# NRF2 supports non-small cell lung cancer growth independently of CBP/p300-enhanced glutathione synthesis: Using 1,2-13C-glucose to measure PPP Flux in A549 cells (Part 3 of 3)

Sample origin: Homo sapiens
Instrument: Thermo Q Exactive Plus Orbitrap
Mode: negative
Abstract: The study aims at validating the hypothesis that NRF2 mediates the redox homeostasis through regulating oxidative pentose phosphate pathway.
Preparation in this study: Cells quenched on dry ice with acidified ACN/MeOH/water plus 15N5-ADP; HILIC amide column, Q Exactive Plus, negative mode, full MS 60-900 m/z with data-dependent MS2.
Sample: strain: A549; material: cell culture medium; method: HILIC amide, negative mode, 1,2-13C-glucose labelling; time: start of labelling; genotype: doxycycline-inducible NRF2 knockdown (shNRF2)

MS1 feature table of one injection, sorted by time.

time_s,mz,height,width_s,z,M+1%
58,253.217,4.8e5,3,-,-
58,267.233,3.2e5,3,-,-
58,511.473,2.6e5,2,-,-
58,211.133,2.3e5,4,-,-
58,95.980,1.5e5,4,-,-
58,449.061,1.5e5,3,-,-
58,345.032,1.3e5,2,-,-
58,237.149,7.8e5,2,-,-
58,277.145,6.8e5,3,-,-
58,282.252,4.7e5,4,-,-
58,301.238,4.6e5,3,1,29
58,193.090,3.5e5,3,-,-
58,63.808,3.1e5,3,-,-
58,171.065,2.2e5,9,-,-
58,298.239,2.0e5,3,-,-
58,482.783,2.0e5,2,-,-
58,285.065,1.8e5,2,-,-
58,353.210,1.5e5,4,-,-
58,197.154,1.5e5,5,-,-
58,187.097,1.4e5,6,-,-
58,375.258,1.4e5,4,-,-
58,203.111,1.4e5,3,-,-
58,285.011,1.4e5,3,-,-
58,495.300,1.2e5,2,-,-
58,461.295,1.1e5,2,-,-
58,433.012,1.1e5,3,-,-
58,191.107,1.1e5,2,-,-
58,376.251,1.1e5,3,-,-
58,301.023,1.1e5,6,-,-
58,183.102,1.0e5,4,-,-
58,355.159,9.8e4,2,-,-
58,173.081,8.0e4,8,-,-
58,220.996,6.5e4,2,-,-
59,373.045,1.1e6,4,1,32
59,298.047,1.0e6,3,-,-
59,315.058,8.7e5,2,1,25
59,299.044,7.7e5,3,-,-
59,171.102,3.7e5,5,-,-
59,315.254,3.6e5,3,-,-
59,323.220,2.1e5,3,-,-
59,393.268,1.8e5,4,-,-
59,147.011,1.7e5,5,-,-
59,61.019,1.6e5,1,-,-
59,300.026,1.6e5,4,-,-
59,142.974,1.4e5,10,-,-
59,183.138,1.3e5,6,-,-
59,413.222,1.3e5,3,-,-
59,484.783,1.3e5,4,-,-
59,383.190,1.1e5,4,-,-
59,185.081,8.2e4,8,-,-
59,569.334,8.2e4,2,-,-
59,317.212,3.9e5,3,-,-
59,433.317,2.3e5,2,-,-
59,389.291,2.2e5,3,-,-
59,118.926,2.2e5,7,-,-
59,226.024,1.5e5,2,-,-
59,88.969,1.4e5,3,-,-
59,225.186,1.1e5,17,-,-
59,299.202,1.0e5,3,-,-
59,243.053,1.0e5,3,-,-
59,169.873,1.0e5,6,-,-
59,120.015,8.3e4,10,-,-
59,105.045,8.3e4,11,-,-
59,90.985,7.3e4,1,-,-
59,207.012,6.3e5,3,1,17
59,298.247,3.8e5,4,-,-
59,305.082,2.0e5,2,-,-
59,390.847,1.7e5,19,-,-
59,323.189,1.7e5,2,-,-
59,235.134,1.4e5,3,-,-
59,173.003,1.3e5,4,-,-
59,411.235,1.3e5,3,-,-
59,439.246,1.2e5,3,-,-
59,120.056,7.4e4,3,-,-
59,119.016,1.1e6,7,-,-
59,158.060,4.4e5,3,-,-
59,390.204,2.4e5,2,-,-
59,280.115,1.7e5,4,-,-
59,225.031,1.5e5,3,-,-
59,400.020,1.4e5,2,-,-
59,378.054,1.2e5,2,-,-
59,301.006,1.0e5,6,-,-
59,137.966,8.0e4,2,-,-
60,337.025,1.9e5,3,-,-
60,128.996,1.9e5,3,-,-
60,126.055,9.5e4,6,-,-
60,213.185,3.0e5,5,-,-
60,454.052,2.3e5,3,-,-
60,145.050,1.3e5,7,-,-
60,152.034,1.1e5,2,-,-
60,119.975,9.9e4,8,-,-
60,198.113,9.5e4,3,-,-
60,305.010,9.5e4,5,-,-
60,122.974,7.2e4,4,-,-
60,127.000,9.6e5,11,-,-
60,117.927,8.1e5,10,1,10
60,248.986,7.6e5,141,-,-
60,249.149,1.5e5,3,-,-
60,593.130,1.4e5,3,-,-
60,92.024,1.3e5,9,-,-
